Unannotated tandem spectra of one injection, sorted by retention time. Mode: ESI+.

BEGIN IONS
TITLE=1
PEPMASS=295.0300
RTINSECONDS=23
156.9628 5
213.0264 100
295.0305 18
END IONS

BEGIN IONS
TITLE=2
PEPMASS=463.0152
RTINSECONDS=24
135.0025 73
186.9946 4
217.0049 8
217.0827 4
299.0091 100
463.0155 21
END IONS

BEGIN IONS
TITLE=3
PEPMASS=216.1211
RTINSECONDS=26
103.1310 1
153.0945 2
157.0254 4
172.0940 7
180.0828 4
198.0909 14
199.1424 1
216.1223 100
END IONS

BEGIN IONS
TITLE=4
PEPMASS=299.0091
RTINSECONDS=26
130.9383 11
135.0021 100
138.0283 6
155.0536 7
167.0535 23
184.0816 4
186.9995 20
210.0578 5
217.0112 7
239.0864 16
243.0651 6
299.0089 33
END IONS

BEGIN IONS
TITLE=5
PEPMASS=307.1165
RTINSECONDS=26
62.9862 1
104.9889 1
135.0415 1
164.9191 2
207.1037 2
225.0519 1
225.1090 13
244.9276 3
246.9634 7
247.0801 2
247.1014 3
289.1467 2
289.2601 2
307.1150 100
END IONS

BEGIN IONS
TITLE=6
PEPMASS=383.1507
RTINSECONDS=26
301.1416 100
323.1170 6
383.1514 37
END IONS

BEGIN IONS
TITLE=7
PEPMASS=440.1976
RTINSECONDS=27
128.9498 4
167.0516 3
181.0899 2
210.0598 11
222.0618 4
239.0865 1
251.0900 8
251.1467 2
253.1135 5
296.1342 2
323.1262 3
327.0832 1
356.1674 7
368.1646 8
440.1968 100
END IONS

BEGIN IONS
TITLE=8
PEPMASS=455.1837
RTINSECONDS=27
128.9554 16
137.0610 1
143.1185 3
224.1012 2
252.0724 6
254.1156 2
267.1150 6
282.0873 8
311.1180 13
323.1199 4
334.9519 9
353.1852 7
411.0016 5
411.0474 5
437.1602 8
455.1862 100
END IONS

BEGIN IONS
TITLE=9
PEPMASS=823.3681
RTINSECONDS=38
409.1636 32
437.1950 100
823.3726 25
END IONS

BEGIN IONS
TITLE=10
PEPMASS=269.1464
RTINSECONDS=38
57.0718 2
83.0858 5
104.9908 3
105.0012 4
149.0967 2
166.0466 2
166.9489 3
186.9968 14
194.9543 5
251.1970 12
252.1597 6
269.1475 100
END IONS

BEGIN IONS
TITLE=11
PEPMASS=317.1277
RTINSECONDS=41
98.9780 11
107.0377 6
128.9585 6
131.0949 5
149.0596 23
150.0641 31
150.1099 5
151.0645 38
154.9291 10
256.9643 100
257.9716 9
272.8229 5
274.9760 32
END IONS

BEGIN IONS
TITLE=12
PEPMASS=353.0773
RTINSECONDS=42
74.0961 6
75.0990 6
88.1107 4
232.9172 12
353.0799 100
END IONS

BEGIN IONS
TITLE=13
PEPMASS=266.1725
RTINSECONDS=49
115.0745 2
121.0269 2
122.0325 2
145.0550 1
149.0229 29
150.0270 33
164.9552 3
165.0042 5
192.0852 2
192.9589 2
205.0876 2
206.0914 1
224.1036 3
228.2334 2
250.1290 2
266.1735 100
END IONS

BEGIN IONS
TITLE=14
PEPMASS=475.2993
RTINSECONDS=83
88.1122 4
251.0473 50
256.9661 19
274.9722 8
307.1111 42
313.2021 5
363.1717 81
414.9539 22
414.9832 10
415.0276 6
415.1498 3
415.1944 5
419.2361 41
432.9621 5
457.3280 8
475.2974 100
END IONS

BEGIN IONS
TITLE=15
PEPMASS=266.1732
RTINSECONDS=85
149.0230 20
150.0266 26
164.9541 3
165.0040 3
192.0729 1
192.9615 2
206.0880 3
266.1730 100
END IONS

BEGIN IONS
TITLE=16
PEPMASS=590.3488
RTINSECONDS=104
88.1126 42
573.4032 3
590.3488 100
END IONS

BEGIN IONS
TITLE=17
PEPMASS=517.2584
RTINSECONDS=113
105.0687 7
119.0490 3
119.0850 45
133.0627 6
235.1495 2
298.9579 2
327.2882 3
328.2958 6
374.9331 4
383.1852 6
397.1620 8
397.2028 3
456.9416 10
458.2943 9
474.9510 2
517.2589 100
END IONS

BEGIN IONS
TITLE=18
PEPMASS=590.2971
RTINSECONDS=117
327.2899 6
473.2640 48
532.3384 100
590.2963 92
END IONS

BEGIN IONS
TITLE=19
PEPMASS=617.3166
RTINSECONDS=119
104.1077 5
473.2660 39
532.3384 100
617.3163 75
END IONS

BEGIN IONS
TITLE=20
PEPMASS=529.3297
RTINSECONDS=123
86.0987 2
104.1081 10
162.9467 2
184.0726 1
236.9821 1
240.1011 2
290.9344 1
309.2107 1
316.9520 1
327.2898 4
328.2918 1
346.9602 1
366.1869 1
433.2022 3
433.2734 1
445.2036 3
451.2199 2
463.2135 2
489.2299 2
490.7872 1
492.2755 2
492.3452 14
493.2723 1
493.3503 1
499.7916 6
500.2917 1
510.2985 1
527.6315 2
529.3290 100
END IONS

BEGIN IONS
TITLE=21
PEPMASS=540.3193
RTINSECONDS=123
104.1071 23
126.0917 1
133.0858 2
162.9468 2
203.0086 9
206.0538 1
262.0806 6
327.1984 6
327.2951 2
341.9844 2
377.1763 2
437.2559 2
463.2169 2
473.2624 5
489.2238 2
492.2721 4
510.7880 1
538.5711 3
540.3207 100
END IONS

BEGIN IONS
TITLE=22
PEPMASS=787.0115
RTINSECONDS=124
473.2643 21
532.3381 100
533.3420 14
787.0123 12
END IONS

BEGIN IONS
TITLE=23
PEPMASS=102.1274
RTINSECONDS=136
58.0678 6
60.0473 53
60.0835 37
102.1293 100
END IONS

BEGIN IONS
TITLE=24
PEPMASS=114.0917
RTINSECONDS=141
55.0556 11
69.0760 15
69.0830 3
79.0545 28
114.0926 100
END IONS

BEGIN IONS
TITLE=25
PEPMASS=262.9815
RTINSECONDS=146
82.9985 7
101.0085 19
101.9495 6
104.9925 63
119.0194 4
143.0176 8
143.0544 29
161.0290 3
161.0666 11
180.9778 6
203.0765 6
203.1131 19
220.9709 3
262.9818 100
END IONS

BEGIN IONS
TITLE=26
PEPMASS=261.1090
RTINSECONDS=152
98.9762 87
99.9793 28
140.0012 23
140.9613 4
141.0046 13
141.0362 5
158.0123 9
158.9966 12
159.0104 6
159.0335 28
159.9991 11
160.0356 19
177.0414 6
200.0595 9
201.0271 9
201.0609 5
218.1866 4
220.0954 10
226.1859 4
237.0970 4
238.0672 4
261.1104 100
END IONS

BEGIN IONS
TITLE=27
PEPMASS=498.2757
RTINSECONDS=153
88.1124 63
316.8611 4
316.9101 3
344.9386 11
372.9718 26
390.9846 16
399.2482 3
457.3321 3
463.1122 3
498.2796 100
END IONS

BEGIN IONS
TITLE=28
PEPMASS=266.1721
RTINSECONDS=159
107.9688 2
122.0294 2
149.0224 34
150.0265 30
164.9535 6
165.0016 6
181.0135 3
182.9660 2
192.9587 4
206.0876 3
224.0980 1
249.2061 3
266.1721 100
END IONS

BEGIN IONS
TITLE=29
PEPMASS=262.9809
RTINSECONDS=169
82.9984 10
101.0089 18
101.9488 3
104.9924 58
119.0202 5
128.9560 3
139.0393 2
142.9750 4
143.0173 11
143.0545 26
161.0284 5
161.0657 13
180.9765 9
203.0742 4
203.0917 3
203.1135 14
204.9399 7
220.9709 4
221.1230 5
228.1362 3
262.9817 100
END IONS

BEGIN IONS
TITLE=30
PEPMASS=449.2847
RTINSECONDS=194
104.9917 12
315.2273 14
367.2820 100
375.2447 7
389.2635 30
449.2840 34
END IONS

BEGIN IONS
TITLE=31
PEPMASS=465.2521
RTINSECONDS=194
180.9815 4
213.0109 12
301.1416 6
375.2177 6
383.2488 3
391.2142 29
405.2318 33
409.2233 3
423.2307 3
465.2514 100
END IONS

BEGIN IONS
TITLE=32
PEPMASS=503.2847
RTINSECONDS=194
309.2112 54
327.2206 16
383.2478 10
443.2687 100
END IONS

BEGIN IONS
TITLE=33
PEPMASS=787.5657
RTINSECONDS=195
309.2108 23
327.2208 6
383.2477 11
401.2590 7
443.2691 100
635.4929 11
653.5056 12
695.5128 11
727.5413 37
787.5623 93
END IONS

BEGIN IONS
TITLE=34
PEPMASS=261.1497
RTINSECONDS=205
98.9759 100
99.9790 23
140.0020 28
140.9630 5
141.0049 25
158.9970 12
159.0325 26
159.9999 8
160.0361 21
177.0443 5
178.0473 6
201.0619 8
219.0758 4
END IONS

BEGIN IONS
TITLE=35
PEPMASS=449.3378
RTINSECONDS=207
59.0630 100
449.3425 86
END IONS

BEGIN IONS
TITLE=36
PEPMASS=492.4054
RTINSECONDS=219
102.1282 100
251.0465 15
307.1098 18
363.1723 42
419.2354 21
433.2697 6
436.2364 6
475.2994 42
492.4077 32
END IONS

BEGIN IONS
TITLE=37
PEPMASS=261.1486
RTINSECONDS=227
98.9758 100
99.9788 25
116.9861 5
140.0017 34
141.0051 16
158.9966 7
159.0326 30
160.0005 6
160.0362 22
178.0464 4
200.0583 4
201.0228 5
201.0635 11
END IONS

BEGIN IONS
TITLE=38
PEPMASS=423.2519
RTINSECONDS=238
88.1131 1
135.1159 1
149.0235 1
204.9419 1
214.9884 4
233.0028 1
362.9285 5
362.9808 1
423.2515 100
END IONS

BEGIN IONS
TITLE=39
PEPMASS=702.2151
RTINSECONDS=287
223.0636 14
266.9997 10
281.0511 16
285.0096 3
297.0829 10
299.0634 4
315.0935 3
341.0177 23
355.0705 61
359.0288 5
371.1023 64
429.0899 39
445.1210 44
519.1381 3
667.1803 13
702.2155 100
END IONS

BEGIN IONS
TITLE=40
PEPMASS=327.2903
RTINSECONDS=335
57.0728 2
57.0804 2
77.0402 4
85.1019 2
88.1140 6
95.0884 4
98.9848 41
152.0609 12
153.0702 10
168.0562 9
171.0806 3
174.9916 17
176.1387 2
183.0933 2
215.0254 18
228.0946 10
229.0981 4
233.0378 12
238.1566 2
251.0004 29
251.0468 5
251.0600 2
251.9978 2
271.2632 2
277.2139 4
286.1717 3
327.2894 100
END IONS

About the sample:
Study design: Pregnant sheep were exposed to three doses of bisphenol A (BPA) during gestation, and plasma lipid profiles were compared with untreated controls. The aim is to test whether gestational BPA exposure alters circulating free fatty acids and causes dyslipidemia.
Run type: standard
Material: lipid standards
Title: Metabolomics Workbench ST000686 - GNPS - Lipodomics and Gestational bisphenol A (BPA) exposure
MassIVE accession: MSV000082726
